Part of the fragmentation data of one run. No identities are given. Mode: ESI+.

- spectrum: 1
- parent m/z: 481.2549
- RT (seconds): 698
441.301 | 100%
479.413 | 18%
435.358 | 16%
442.296 | 16%
347.223 | 13%
102.092 | 11%
466.451 | 11%
291.241 | 11%
479.233 | 11%
479.267 | 11%
315.168 | 10%
227.136 | 10%
294.176 | 10%
478.282 | 10%
479.334 | 10%
285.341 | 10%
420.401 | 10%
478.523 | 10%
$$$$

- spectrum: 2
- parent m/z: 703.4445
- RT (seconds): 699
226.951 | 100%
158.962 | 85%
430.917 | 72%
498.901 | 60%
559.270 | 54%
619.289 | 48%
620.287 | 47%
362.928 | 43%
122.097 | 41%
701.538 | 37%
701.500 | 35%
699.480 | 34%
560.281 | 28%
566.886 | 28%
700.282 | 27%
432.922 | 26%
497.398 | 24%
119.084 | 22%
$$$$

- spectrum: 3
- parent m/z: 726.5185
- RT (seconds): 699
547.401 | 100%
119.085 | 79%
681.475 | 76%
267.263 | 74%
413.321 | 70%
449.332 | 48%
685.433 | 42%
723.510 | 42%
226.958 | 41%
414.314 | 41%
686.444 | 41%
724.525 | 39%
135.083 | 37%
529.389 | 37%
263.080 | 36%
610.052 | 36%
239.126 | 35%
362.196 | 34%
$$$$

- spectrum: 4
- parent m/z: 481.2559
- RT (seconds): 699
441.297 | 100%
442.299 | 30%
478.308 | 26%
439.301 | 20%
479.257 | 20%
479.389 | 20%
282.323 | 17%
478.389 | 17%
224.063 | 17%
254.135 | 17%
479.160 | 16%
439.468 | 16%
226.953 | 15%
235.096 | 15%
244.072 | 15%
123.987 | 14%
209.038 | 13%
424.233 | 13%
$$$$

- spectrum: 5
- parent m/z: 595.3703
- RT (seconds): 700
226.948 | 100%
227.201 | 83%
593.500 | 69%
158.966 | 58%
525.290 | 54%
268.293 | 50%
533.297 | 50%
492.221 | 40%
526.308 | 39%
203.116 | 38%
591.346 | 37%
482.188 | 37%
130.163 | 36%
292.917 | 36%
509.281 | 34%
316.186 | 34%
513.236 | 33%
593.320 | 33%
$$$$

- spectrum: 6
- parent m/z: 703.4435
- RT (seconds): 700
703.453 | 100%
430.914 | 40%
226.949 | 29%
362.925 | 13%
498.904 | 11%
158.963 | 10%
701.395 | 10%
431.916 | 6%
701.544 | 6%
619.290 | 5%
271.076 | 5%
701.479 | 5%
700.525 | 4%
701.297 | 4%
469.933 | 4%
566.882 | 4%
699.394 | 3%
333.956 | 3%
$$$$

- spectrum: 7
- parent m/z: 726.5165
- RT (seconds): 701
726.522 | 100%
722.503 | 46%
413.322 | 38%
547.399 | 37%
414.337 | 33%
686.431 | 32%
685.437 | 32%
681.462 | 28%
578.235 | 26%
345.215 | 25%
723.509 | 25%
335.956 | 24%
469.394 | 23%
235.132 | 22%
285.286 | 22%
150.137 | 21%
226.951 | 21%
215.130 | 21%
$$$$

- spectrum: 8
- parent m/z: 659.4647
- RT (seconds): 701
587.405 | 100%
657.367 | 48%
122.097 | 41%
588.402 | 36%
593.442 | 28%
657.454 | 28%
657.496 | 25%
226.940 | 24%
432.271 | 24%
149.100 | 23%
631.449 | 23%
656.386 | 23%
449.333 | 22%
237.212 | 22%
287.067 | 20%
218.150 | 20%
526.284 | 20%
558.273 | 19%
$$$$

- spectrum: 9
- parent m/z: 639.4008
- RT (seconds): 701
639.408 | 100%
637.504 | 23%
637.440 | 21%
569.320 | 18%
339.221 | 13%
636.423 | 13%
311.300 | 12%
173.082 | 11%
284.201 | 10%
232.985 | 10%
455.022 | 10%
637.317 | 10%
352.893 | 9%
365.209 | 9%
575.459 | 9%
362.926 | 9%
546.418 | 9%
152.121 | 9%
$$$$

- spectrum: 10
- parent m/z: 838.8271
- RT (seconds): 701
226.950 | 100%
836.477 | 49%
558.181 | 33%
566.886 | 32%
430.913 | 19%
158.963 | 19%
294.941 | 17%
494.128 | 16%
634.869 | 14%
567.904 | 14%
702.862 | 14%
522.588 | 13%
362.922 | 13%
526.177 | 13%
576.192 | 13%
835.452 | 12%
500.520 | 12%
450.141 | 12%
$$$$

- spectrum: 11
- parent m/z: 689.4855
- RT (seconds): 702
689.495 | 100%
686.438 | 6%
687.610 | 4%
687.436 | 4%
405.218 | 4%
685.433 | 4%
686.608 | 3%
687.502 | 3%
686.940 | 3%
349.197 | 3%
687.320 | 3%
371.098 | 2%
517.384 | 2%
355.075 | 2%
599.428 | 2%
173.084 | 2%
587.420 | 2%
226.950 | 2%
$$$$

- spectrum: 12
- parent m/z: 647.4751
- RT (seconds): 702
647.482 | 100%
645.465 | 53%
645.369 | 7%
447.892 | 5%
522.582 | 5%
303.175 | 4%
226.950 | 4%
120.991 | 4%
222.085 | 4%
235.134 | 4%
511.325 | 4%
579.477 | 4%
609.405 | 4%
336.853 | 3%
403.203 | 3%
420.227 | 3%
133.122 | 3%
623.378 | 3%
$$$$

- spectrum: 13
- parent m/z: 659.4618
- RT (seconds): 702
657.359 | 100%
252.874 | 47%
122.097 | 36%
657.498 | 34%
656.515 | 24%
587.399 | 23%
631.458 | 23%
127.032 | 22%
331.197 | 22%
657.301 | 22%
657.566 | 22%
231.096 | 21%
491.283 | 21%
656.403 | 21%
545.354 | 20%
129.985 | 20%
255.233 | 20%
609.307 | 19%
$$$$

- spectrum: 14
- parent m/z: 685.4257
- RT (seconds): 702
685.432 | 100%
683.432 | 75%
683.510 | 14%
225.045 | 10%
349.193 | 9%
223.063 | 8%
429.084 | 8%
617.476 | 8%
405.226 | 8%
122.104 | 8%
157.127 | 8%
318.141 | 8%
597.438 | 7%
558.403 | 7%
109.099 | 7%
213.117 | 7%
237.144 | 7%
251.157 | 7%
$$$$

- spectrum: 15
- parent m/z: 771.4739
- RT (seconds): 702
771.483 | 100%
226.949 | 39%
566.887 | 24%
430.917 | 21%
498.898 | 21%
391.248 | 19%
767.517 | 16%
634.868 | 13%
637.506 | 13%
768.583 | 13%
702.409 | 13%
768.472 | 12%
702.490 | 11%
154.932 | 11%
362.927 | 10%
320.239 | 10%
499.910 | 10%
219.107 | 10%
$$$$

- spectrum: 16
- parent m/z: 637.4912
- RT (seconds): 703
637.499 | 100%
362.922 | 55%
226.952 | 44%
423.304 | 35%
569.313 | 24%
158.962 | 20%
635.466 | 18%
635.325 | 14%
294.938 | 12%
213.109 | 12%
273.178 | 11%
504.425 | 10%
127.075 | 10%
424.309 | 10%
635.515 | 10%
216.129 | 10%
430.923 | 10%
278.187 | 9%
$$$$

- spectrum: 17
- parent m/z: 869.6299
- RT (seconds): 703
599.430 | 100%
867.624 | 82%
291.191 | 55%
601.437 | 39%
600.427 | 38%
226.950 | 37%
430.923 | 36%
441.294 | 34%
867.475 | 31%
597.410 | 30%
632.364 | 29%
865.676 | 29%
535.254 | 27%
566.888 | 27%
602.427 | 27%
265.963 | 26%
608.909 | 26%
753.823 | 25%
$$$$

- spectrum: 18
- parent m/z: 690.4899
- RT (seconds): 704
690.498 | 100%
687.439 | 45%
349.201 | 38%
686.437 | 30%
226.951 | 22%
165.165 | 21%
688.430 | 20%
213.107 | 19%
406.231 | 16%
405.224 | 15%
688.312 | 15%
449.315 | 15%
687.516 | 14%
341.304 | 13%
688.622 | 13%
163.113 | 13%
216.924 | 13%
199.169 | 13%
$$$$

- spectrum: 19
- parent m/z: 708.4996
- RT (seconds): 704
708.506 | 100%
663.451 | 85%
495.264 | 68%
552.320 | 54%
551.328 | 41%
664.451 | 38%
496.262 | 33%
226.947 | 22%
607.383 | 17%
439.201 | 16%
608.387 | 16%
705.520 | 14%
704.786 | 13%
423.331 | 13%
637.505 | 13%
383.141 | 12%
441.222 | 12%
371.157 | 11%
$$$$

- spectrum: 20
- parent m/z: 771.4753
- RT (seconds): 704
771.483 | 100%
226.951 | 42%
108.078 | 31%
566.890 | 26%
362.924 | 20%
769.505 | 18%
158.965 | 17%
498.903 | 16%
367.283 | 13%
430.919 | 12%
769.694 | 12%
769.449 | 12%
196.211 | 11%
769.564 | 11%
366.353 | 10%
130.156 | 10%
109.063 | 10%
441.257 | 10%
$$$$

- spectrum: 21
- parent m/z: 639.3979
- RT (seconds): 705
637.497 | 100%
569.311 | 46%
226.953 | 38%
570.320 | 31%
411.195 | 30%
423.305 | 30%
637.343 | 28%
283.259 | 26%
637.301 | 25%
313.254 | 23%
181.160 | 22%
239.137 | 22%
504.927 | 22%
569.372 | 22%
265.963 | 21%
155.147 | 21%
636.388 | 21%
272.185 | 20%
$$$$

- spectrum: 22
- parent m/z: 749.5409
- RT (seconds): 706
633.304 | 100%
559.269 | 79%
746.843 | 26%
587.262 | 22%
685.435 | 18%
747.845 | 16%
749.548 | 16%
560.271 | 13%
563.396 | 11%
634.313 | 9%
664.459 | 9%
226.951 | 8%
709.384 | 7%
564.387 | 6%
535.363 | 6%
515.238 | 6%
663.455 | 6%
473.226 | 6%
$$$$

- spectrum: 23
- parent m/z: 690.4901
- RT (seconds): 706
687.438 | 100%
686.438 | 67%
690.497 | 20%
349.196 | 14%
688.451 | 13%
495.274 | 12%
663.452 | 11%
405.221 | 10%
350.209 | 6%
687.379 | 6%
687.558 | 4%
99.079 | 4%
435.354 | 4%
685.155 | 4%
134.072 | 4%
448.372 | 4%
137.061 | 3%
158.970 | 3%
$$$$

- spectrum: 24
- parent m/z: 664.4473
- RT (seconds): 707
495.388 | 100%
449.435 | 85%
439.312 | 71%
383.233 | 40%
450.435 | 40%
607.534 | 38%
496.390 | 31%
551.464 | 24%
195.146 | 22%
497.395 | 16%
440.319 | 15%
363.014 | 15%
227.006 | 13%
608.543 | 13%
213.162 | 12%
662.640 | 11%
441.325 | 11%
375.372 | 10%
$$$$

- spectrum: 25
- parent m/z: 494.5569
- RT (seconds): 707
227.006 | 100%
492.426 | 31%
288.998 | 27%
462.382 | 22%
491.531 | 22%
492.858 | 21%
107.994 | 18%
159.008 | 18%
449.487 | 18%
301.890 | 17%
172.165 | 16%
451.105 | 16%
455.425 | 16%
218.168 | 16%
448.311 | 16%
266.026 | 15%
336.816 | 15%
463.397 | 15%
$$$$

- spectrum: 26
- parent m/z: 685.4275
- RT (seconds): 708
683.776 | 100%
664.797 | 44%
$$$$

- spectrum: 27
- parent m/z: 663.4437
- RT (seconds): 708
495.514 | 100%
439.424 | 74%
449.548 | 55%
383.330 | 38%
496.518 | 36%
661.826 | 32%
551.604 | 23%
607.697 | 23%
608.700 | 22%
384.337 | 21%
450.553 | 20%
660.818 | 14%
363.355 | 12%
440.424 | 11%
497.515 | 11%
552.596 | 10%
195.198 | 10%
451.553 | 9%
$$$$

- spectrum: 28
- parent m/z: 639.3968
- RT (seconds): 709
569.597 | 100%
227.069 | 83%
637.718 | 78%
557.466 | 45%
636.758 | 45%
474.503 | 44%
190.203 | 42%
492.833 | 42%
301.133 | 41%
637.647 | 41%
402.138 | 40%
236.286 | 39%
399.376 | 38%
541.170 | 38%
159.047 | 37%
217.225 | 37%
247.239 | 36%
371.351 | 36%
$$$$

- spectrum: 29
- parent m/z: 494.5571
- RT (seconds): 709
455.550 | 100%
227.065 | 58%
159.043 | 35%
425.199 | 30%
309.323 | 29%
494.560 | 28%
144.167 | 27%
357.326 | 27%
292.072 | 26%
492.391 | 26%
455.355 | 25%
437.449 | 24%
447.460 | 24%
428.452 | 23%
491.547 | 23%
219.033 | 23%
287.282 | 22%
431.147 | 22%
$$$$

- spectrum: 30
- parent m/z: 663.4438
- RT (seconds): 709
607.700 | 100%
495.517 | 89%
439.427 | 45%
496.519 | 44%
551.612 | 42%
608.706 | 31%
440.432 | 27%
661.836 | 22%
363.109 | 21%
227.068 | 18%
660.824 | 17%
609.704 | 14%
383.335 | 14%
659.819 | 11%
553.621 | 10%
595.692 | 10%
499.168 | 10%
646.937 | 9%
$$$$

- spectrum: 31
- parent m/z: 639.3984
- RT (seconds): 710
569.608 | 100%
636.754 | 93%
432.134 | 81%
579.578 | 75%
276.294 | 72%
402.138 | 72%
637.752 | 69%
245.245 | 68%
122.164 | 66%
545.517 | 64%
590.735 | 63%
507.398 | 60%
431.134 | 57%
635.858 | 57%
577.548 | 55%
181.196 | 54%
221.043 | 54%
529.654 | 54%
$$$$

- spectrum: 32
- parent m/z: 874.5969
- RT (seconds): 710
217.216 | 100%
618.686 | 29%
215.234 | 21%
227.066 | 20%
218.217 | 11%
246.234 | 10%
215.199 | 8%
619.686 | 8%
873.084 | 6%
499.150 | 6%
492.527 | 5%
463.539 | 5%
685.782 | 5%
431.135 | 5%
872.089 | 5%
873.018 | 5%
159.048 | 5%
491.520 | 5%
$$$$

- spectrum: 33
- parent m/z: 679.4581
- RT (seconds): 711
663.790 | 100%
455.449 | 65%
664.796 | 39%
495.518 | 35%
375.442 | 33%
456.454 | 22%
567.632 | 22%
665.798 | 15%
551.605 | 15%
439.427 | 11%
376.446 | 10%
496.519 | 10%
607.696 | 9%
677.830 | 7%
568.634 | 6%
440.428 | 6%
677.782 | 5%
227.063 | 4%
$$$$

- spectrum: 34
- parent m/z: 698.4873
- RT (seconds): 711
681.823 | 100%
227.067 | 93%
119.147 | 76%
431.130 | 71%
682.818 | 56%
363.113 | 40%
307.249 | 37%
695.846 | 37%
159.047 | 33%
499.155 | 30%
271.113 | 29%
495.523 | 28%
657.810 | 25%
696.894 | 25%
482.554 | 24%
317.292 | 23%
263.262 | 23%
696.383 | 22%
$$$$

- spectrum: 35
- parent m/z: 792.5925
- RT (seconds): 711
136.181 | 100%
227.068 | 49%
363.107 | 46%
515.431 | 44%
159.047 | 37%
321.023 | 36%
790.875 | 35%
789.967 | 34%
326.237 | 30%
727.827 | 30%
790.970 | 30%
771.952 | 29%
620.360 | 28%
315.384 | 27%
463.506 | 27%
91.022 | 26%
175.127 | 26%
281.333 | 26%
$$$$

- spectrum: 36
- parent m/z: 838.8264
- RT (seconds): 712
173.167 | 100%
227.066 | 65%
703.223 | 18%
431.136 | 17%
703.813 | 15%
159.044 | 12%
363.115 | 12%
567.183 | 11%
499.163 | 11%
174.172 | 10%
771.883 | 10%
836.902 | 9%
837.104 | 9%
700.007 | 9%
579.693 | 9%
175.212 | 8%
567.175 | 8%
198.073 | 8%
$$$$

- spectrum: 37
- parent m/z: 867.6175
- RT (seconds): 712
227.009 | 100%
599.576 | 80%
865.846 | 47%
201.125 | 43%
597.559 | 32%
864.784 | 30%
567.033 | 29%
865.711 | 29%
865.917 | 28%
600.586 | 27%
485.413 | 26%
865.999 | 26%
123.151 | 25%
113.128 | 25%
291.273 | 25%
843.983 | 24%
820.031 | 24%
431.025 | 22%
$$$$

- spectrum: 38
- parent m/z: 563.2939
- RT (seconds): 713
227.010 | 100%
561.535 | 93%
159.004 | 81%
363.020 | 71%
295.016 | 57%
433.315 | 42%
560.666 | 37%
535.421 | 33%
431.025 | 32%
435.359 | 32%
560.608 | 30%
533.382 | 25%
429.014 | 23%
520.707 | 23%
561.622 | 23%
560.137 | 23%
150.172 | 22%
534.405 | 22%
$$$$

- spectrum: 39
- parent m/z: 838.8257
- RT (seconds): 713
173.122 | 100%
227.008 | 72%
567.029 | 41%
363.015 | 30%
568.035 | 25%
635.040 | 21%
835.761 | 20%
703.035 | 17%
495.472 | 15%
771.683 | 14%
349.290 | 14%
431.023 | 14%
771.042 | 14%
361.265 | 13%
339.300 | 13%
541.559 | 13%
653.573 | 12%
225.032 | 12%
$$$$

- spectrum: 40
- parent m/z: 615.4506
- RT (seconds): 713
613.496 | 100%
613.720 | 33%
283.336 | 32%
255.295 | 31%
263.136 | 24%
613.602 | 22%
210.105 | 19%
613.642 | 19%
613.090 | 17%
409.014 | 16%
570.568 | 16%
584.545 | 15%
165.128 | 15%
284.334 | 15%
358.377 | 15%
501.605 | 15%
198.025 | 14%
209.085 | 14%
$$$$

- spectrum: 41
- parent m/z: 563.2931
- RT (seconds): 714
561.531 | 100%
227.007 | 84%
363.012 | 76%
431.016 | 59%
159.003 | 58%
561.462 | 57%
561.421 | 49%
461.341 | 36%
295.008 | 35%
536.401 | 33%
447.336 | 32%
532.483 | 31%
535.400 | 30%
288.992 | 29%
534.384 | 28%
435.354 | 27%
561.606 | 27%
299.230 | 24%
$$$$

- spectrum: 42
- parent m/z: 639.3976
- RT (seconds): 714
637.655 | 100%
636.587 | 43%
227.004 | 37%
569.450 | 36%
411.290 | 33%
636.650 | 25%
213.163 | 25%
363.009 | 25%
637.446 | 24%
283.330 | 23%
573.987 | 23%
433.024 | 23%
570.452 | 21%
543.405 | 19%
151.115 | 18%
637.606 | 18%
295.266 | 17%
219.135 | 17%
$$$$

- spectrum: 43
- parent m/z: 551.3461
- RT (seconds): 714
481.372 | 100%
549.605 | 76%
256.323 | 58%
299.273 | 49%
297.255 | 47%
272.126 | 44%
429.516 | 44%
321.960 | 40%
549.680 | 40%
266.027 | 40%
122.128 | 39%
487.416 | 39%
405.294 | 38%
548.732 | 38%
160.143 | 37%
385.275 | 36%
509.504 | 35%
548.695 | 35%
$$$$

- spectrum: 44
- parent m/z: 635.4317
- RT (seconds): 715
411.387 | 100%
363.099 | 41%
227.059 | 36%
331.381 | 29%
431.118 | 29%
569.579 | 29%
412.386 | 24%
523.559 | 19%
332.383 | 19%
159.039 | 16%
632.815 | 15%
633.795 | 15%
376.435 | 14%
377.429 | 14%
633.673 | 13%
499.144 | 10%
633.755 | 10%
549.606 | 8%
$$$$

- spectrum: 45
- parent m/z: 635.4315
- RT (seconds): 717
411.387 | 100%
227.060 | 41%
431.116 | 39%
363.097 | 37%
331.382 | 28%
523.565 | 24%
412.390 | 17%
633.802 | 15%
376.424 | 14%
295.077 | 11%
633.715 | 8%
159.037 | 8%
569.589 | 6%
377.432 | 6%
432.120 | 6%
499.134 | 6%
364.095 | 6%
413.394 | 6%
$$$$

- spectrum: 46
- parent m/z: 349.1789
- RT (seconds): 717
347.298 | 100%
347.387 | 99%
89.075 | 94%
241.937 | 77%
195.193 | 73%
159.039 | 68%
302.003 | 60%
125.155 | 58%
200.254 | 57%
289.325 | 55%
347.336 | 52%
148.064 | 49%
164.191 | 47%
100.886 | 45%
$$$$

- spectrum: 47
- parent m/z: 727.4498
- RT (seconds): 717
685.760 | 100%
686.766 | 75%
687.760 | 29%
688.772 | 12%
227.058 | 10%
724.912 | 10%
363.106 | 9%
723.851 | 8%
134.154 | 8%
690.822 | 8%
490.136 | 8%
546.563 | 8%
373.420 | 8%
524.147 | 7%
441.484 | 7%
331.329 | 7%
690.765 | 7%
115.126 | 7%
$$$$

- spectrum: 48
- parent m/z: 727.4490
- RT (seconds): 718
685.765 | 100%
686.759 | 70%
687.769 | 13%
661.800 | 10%
129.114 | 9%
307.295 | 9%
561.483 | 9%
725.896 | 9%
457.056 | 9%
724.862 | 9%
725.846 | 9%
448.106 | 8%
661.841 | 8%
688.776 | 8%
108.018 | 8%
289.360 | 8%
568.680 | 8%
657.674 | 8%
$$$$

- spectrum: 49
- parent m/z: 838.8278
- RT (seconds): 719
227.059 | 100%
567.152 | 23%
635.180 | 18%
837.036 | 16%
159.039 | 16%
703.194 | 16%
836.017 | 14%
431.113 | 13%
834.933 | 13%
771.845 | 12%
834.893 | 12%
568.157 | 11%
835.899 | 11%
835.843 | 11%
834.916 | 10%
445.447 | 10%
291.329 | 9%
499.141 | 9%
$$$$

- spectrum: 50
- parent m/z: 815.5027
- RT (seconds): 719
150.198 | 100%
227.055 | 66%
503.336 | 33%
232.207 | 32%
135.172 | 31%
813.856 | 30%
359.203 | 25%
813.144 | 25%
368.429 | 24%
474.394 | 24%
538.635 | 24%
561.556 | 24%
566.584 | 24%
273.111 | 23%
380.100 | 23%
521.454 | 23%
522.844 | 23%
582.587 | 23%
$$$$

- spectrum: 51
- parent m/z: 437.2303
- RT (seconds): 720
434.395 | 100%
186.232 | 73%
301.224 | 71%
353.205 | 70%
435.397 | 70%
172.153 | 66%
172.182 | 63%
304.973 | 63%
366.217 | 61%
357.343 | 60%
435.475 | 59%
303.255 | 57%
435.326 | 54%
303.061 | 51%
$$$$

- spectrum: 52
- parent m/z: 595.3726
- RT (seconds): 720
525.414 | 100%
593.648 | 63%
593.582 | 45%
227.008 | 35%
233.041 | 31%
592.636 | 31%
520.740 | 30%
593.431 | 28%
591.662 | 25%
243.176 | 24%
315.260 | 24%
450.016 | 24%
509.393 | 23%
549.482 | 23%
547.544 | 23%
556.728 | 23%
469.338 | 22%
550.724 | 22%
$$$$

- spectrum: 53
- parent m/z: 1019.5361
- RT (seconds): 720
742.437 | 100%
741.436 | 92%
633.363 | 18%
635.378 | 17%
743.437 | 16%
523.719 | 15%
1015.988 | 13%
796.968 | 12%
363.017 | 12%
703.668 | 12%
637.573 | 12%
709.397 | 12%
244.117 | 11%
637.497 | 11%
315.296 | 11%
795.575 | 11%
596.419 | 10%
628.459 | 10%
$$$$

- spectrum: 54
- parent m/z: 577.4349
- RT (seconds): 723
575.768 | 100%
575.662 | 72%
575.653 | 67%
574.734 | 55%
305.119 | 47%
442.506 | 44%
227.060 | 43%
441.494 | 37%
307.050 | 35%
210.218 | 34%
511.365 | 32%
492.777 | 31%
95.125 | 31%
136.182 | 29%
393.090 | 29%
227.288 | 28%
545.558 | 28%
573.712 | 28%
$$$$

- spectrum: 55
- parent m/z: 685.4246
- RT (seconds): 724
683.756 | 100%
683.847 | 18%
227.058 | 11%
682.833 | 9%
159.043 | 8%
363.104 | 8%
257.228 | 7%
664.776 | 7%
682.970 | 7%
353.067 | 6%
682.770 | 6%
682.893 | 6%
681.815 | 6%
522.841 | 6%
130.050 | 6%
265.236 | 6%
370.429 | 6%
310.363 | 6%
$$$$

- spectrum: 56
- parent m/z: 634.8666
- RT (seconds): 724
227.059 | 100%
363.099 | 86%
159.038 | 82%
411.387 | 67%
431.119 | 61%
569.585 | 54%
331.380 | 42%
412.386 | 32%
563.567 | 29%
520.826 | 22%
562.564 | 22%
215.205 | 20%
631.799 | 19%
632.794 | 19%
590.744 | 19%
607.593 | 18%
357.348 | 18%
332.398 | 17%
$$$$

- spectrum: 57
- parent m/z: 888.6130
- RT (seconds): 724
632.688 | 100%
633.691 | 36%
227.058 | 25%
466.751 | 17%
634.697 | 16%
260.250 | 15%
609.557 | 15%
363.359 | 10%
611.586 | 10%
549.505 | 9%
291.330 | 9%
278.267 | 9%
506.515 | 9%
519.586 | 9%
610.562 | 8%
210.249 | 8%
550.507 | 8%
251.252 | 7%
$$$$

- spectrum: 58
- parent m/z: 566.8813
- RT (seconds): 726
227.005 | 100%
431.016 | 42%
363.014 | 40%
563.433 | 31%
295.012 | 30%
564.435 | 25%
199.143 | 23%
564.743 | 20%
296.015 | 18%
520.707 | 17%
535.385 | 16%
159.003 | 15%
535.436 | 15%
469.328 | 14%
436.358 | 14%
481.282 | 13%
550.811 | 13%
257.167 | 12%
$$$$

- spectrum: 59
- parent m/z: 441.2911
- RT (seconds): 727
439.240 | 100%
438.250 | 82%
315.154 | 62%
172.120 | 53%
438.508 | 52%
129.989 | 46%
395.426 | 45%
438.463 | 43%
371.163 | 40%
380.294 | 40%
400.205 | 39%
437.463 | 37%
311.072 | 36%
376.944 | 36%
329.162 | 35%
401.010 | 35%
399.251 | 34%
437.230 | 34%
$$$$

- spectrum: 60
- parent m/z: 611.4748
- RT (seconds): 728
609.379 | 100%
150.127 | 89%
226.954 | 66%
608.474 | 57%
609.460 | 57%
473.119 | 52%
407.134 | 46%
514.233 | 46%
589.411 | 45%
373.209 | 45%
490.967 | 44%
266.994 | 43%
215.116 | 40%
249.185 | 40%
341.200 | 40%
255.232 | 39%
469.938 | 39%
564.503 | 39%
$$$$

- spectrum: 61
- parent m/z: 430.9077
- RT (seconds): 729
227.009 | 100%
159.005 | 11%
295.016 | 7%
429.276 | 6%
162.170 | 6%
428.351 | 6%
123.112 | 5%
229.016 | 5%
149.058 | 5%
264.935 | 4%
363.036 | 4%
391.377 | 4%
227.136 | 4%
316.978 | 4%
249.103 | 4%
293.267 | 4%
320.941 | 4%
90.997 | 4%
$$$$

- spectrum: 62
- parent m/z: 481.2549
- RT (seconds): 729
441.409 | 100%
479.362 | 68%
442.418 | 53%
479.433 | 53%
478.654 | 47%
479.392 | 43%
440.535 | 40%
344.235 | 32%
244.009 | 31%
294.301 | 30%
479.263 | 29%
373.227 | 29%
401.458 | 27%
442.032 | 27%
301.194 | 26%
350.009 | 25%
429.344 | 25%
199.223 | 25%
$$$$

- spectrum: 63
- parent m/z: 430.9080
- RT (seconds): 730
227.009 | 100%
159.001 | 43%
429.387 | 21%
311.376 | 18%
428.415 | 15%
429.375 | 14%
74.922 | 12%
363.025 | 11%
163.162 | 10%
134.120 | 8%
146.148 | 8%
369.287 | 8%
150.165 | 8%
229.013 | 8%
249.222 | 8%
389.287 | 8%
428.494 | 8%
388.965 | 7%
$$$$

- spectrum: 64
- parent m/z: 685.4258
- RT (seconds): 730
683.603 | 100%
227.010 | 20%
325.280 | 15%
363.020 | 15%
683.836 | 14%
681.535 | 14%
130.028 | 12%
614.492 | 12%
389.358 | 11%
390.659 | 11%
535.290 | 11%
362.377 | 11%
438.401 | 11%
683.797 | 11%
133.032 | 11%
266.023 | 11%
522.756 | 11%
603.506 | 11%
$$$$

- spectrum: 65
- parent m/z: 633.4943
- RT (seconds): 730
227.010 | 100%
363.018 | 90%
159.004 | 67%
431.021 | 59%
631.648 | 51%
630.641 | 42%
295.010 | 30%
291.269 | 27%
349.289 | 22%
563.470 | 19%
569.479 | 19%
376.389 | 18%
377.405 | 17%
508.479 | 16%
583.870 | 16%
506.000 | 15%
631.436 | 15%
287.274 | 14%
$$$$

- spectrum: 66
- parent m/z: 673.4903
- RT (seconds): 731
671.564 | 100%
609.638 | 66%
363.016 | 64%
603.613 | 64%
266.032 | 62%
604.610 | 57%
671.694 | 53%
227.009 | 52%
159.003 | 48%
165.136 | 48%
431.023 | 48%
671.784 | 48%
671.879 | 47%
470.039 | 44%
620.542 | 43%
239.182 | 42%
671.644 | 42%
137.138 | 41%
$$$$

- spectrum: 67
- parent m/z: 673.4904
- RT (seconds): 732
603.461 | 100%
671.522 | 95%
430.910 | 69%
470.931 | 66%
670.507 | 60%
671.476 | 58%
671.560 | 58%
604.478 | 54%
362.925 | 54%
609.500 | 53%
553.188 | 48%
671.394 | 48%
469.925 | 46%
503.298 | 44%
527.281 | 43%
671.604 | 43%
122.096 | 42%
263.022 | 42%
$$$$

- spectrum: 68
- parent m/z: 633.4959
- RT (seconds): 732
631.492 | 100%
226.950 | 90%
362.927 | 72%
158.963 | 63%
291.191 | 52%
430.914 | 51%
630.489 | 32%
631.284 | 24%
569.310 | 22%
319.220 | 22%
498.906 | 21%
631.328 | 21%
129.988 | 21%
338.353 | 19%
287.128 | 19%
364.943 | 18%
235.126 | 17%
259.201 | 17%
$$$$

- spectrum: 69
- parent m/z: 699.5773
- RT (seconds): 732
226.952 | 100%
430.914 | 92%
158.963 | 59%
697.445 | 47%
633.509 | 31%
697.565 | 30%
150.130 | 27%
566.891 | 21%
362.928 | 19%
313.305 | 17%
391.167 | 16%
664.396 | 16%
128.121 | 16%
632.847 | 15%
697.521 | 15%
136.110 | 14%
438.213 | 14%
207.140 | 14%
$$$$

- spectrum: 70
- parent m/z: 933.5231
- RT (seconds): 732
569.240 | 100%
625.265 | 90%
570.245 | 88%
539.265 | 62%
537.248 | 61%
538.253 | 60%
607.249 | 58%
226.950 | 57%
465.226 | 54%
565.241 | 53%
626.274 | 45%
916.530 | 44%
158.969 | 42%
476.256 | 39%
448.259 | 38%
597.233 | 38%
657.255 | 38%
931.568 | 35%
$$$$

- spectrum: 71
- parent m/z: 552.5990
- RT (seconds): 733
550.625 | 100%
254.286 | 20%
282.324 | 17%
285.348 | 14%
217.094 | 13%
133.088 | 13%
151.131 | 12%
246.113 | 12%
366.398 | 12%
521.594 | 12%
298.346 | 12%
481.255 | 12%
265.957 | 12%
288.919 | 11%
513.398 | 11%
199.098 | 11%
211.043 | 11%
216.921 | 11%
$$$$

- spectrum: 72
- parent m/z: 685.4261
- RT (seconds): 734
683.607 | 100%
363.020 | 14%
227.009 | 11%
159.003 | 10%
257.165 | 8%
683.694 | 7%
683.534 | 6%
671.374 | 6%
682.605 | 6%
664.637 | 5%
683.785 | 5%
431.028 | 5%
295.019 | 5%
204.150 | 5%
283.260 | 5%
555.135 | 5%
638.642 | 5%
541.054 | 5%
$$$$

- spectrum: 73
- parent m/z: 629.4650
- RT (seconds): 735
627.523 | 100%
563.615 | 99%
320.303 | 90%
319.309 | 85%
431.015 | 79%
175.088 | 69%
627.513 | 66%
220.167 | 65%
263.147 | 65%
341.245 | 62%
626.532 | 60%
375.351 | 57%
435.332 | 57%
227.014 | 56%
419.380 | 55%
461.302 | 55%
183.180 | 53%
323.327 | 52%
$$$$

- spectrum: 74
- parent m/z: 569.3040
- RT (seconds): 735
567.602 | 100%
363.017 | 25%
227.009 | 23%
566.770 | 18%
431.028 | 14%
159.004 | 14%
295.011 | 11%
567.777 | 10%
567.523 | 8%
499.031 | 7%
566.692 | 6%
93.007 | 6%
136.142 | 6%
164.122 | 6%
566.521 | 6%
149.101 | 6%
289.214 | 6%
438.389 | 5%
$$$$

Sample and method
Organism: Cyanobacteria
MS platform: maXis
Preparation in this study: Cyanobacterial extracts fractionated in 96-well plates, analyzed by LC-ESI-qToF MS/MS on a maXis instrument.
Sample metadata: method: LC-ESI-qToF MS/MS, maXis
Study: Cyanobacteria
Repository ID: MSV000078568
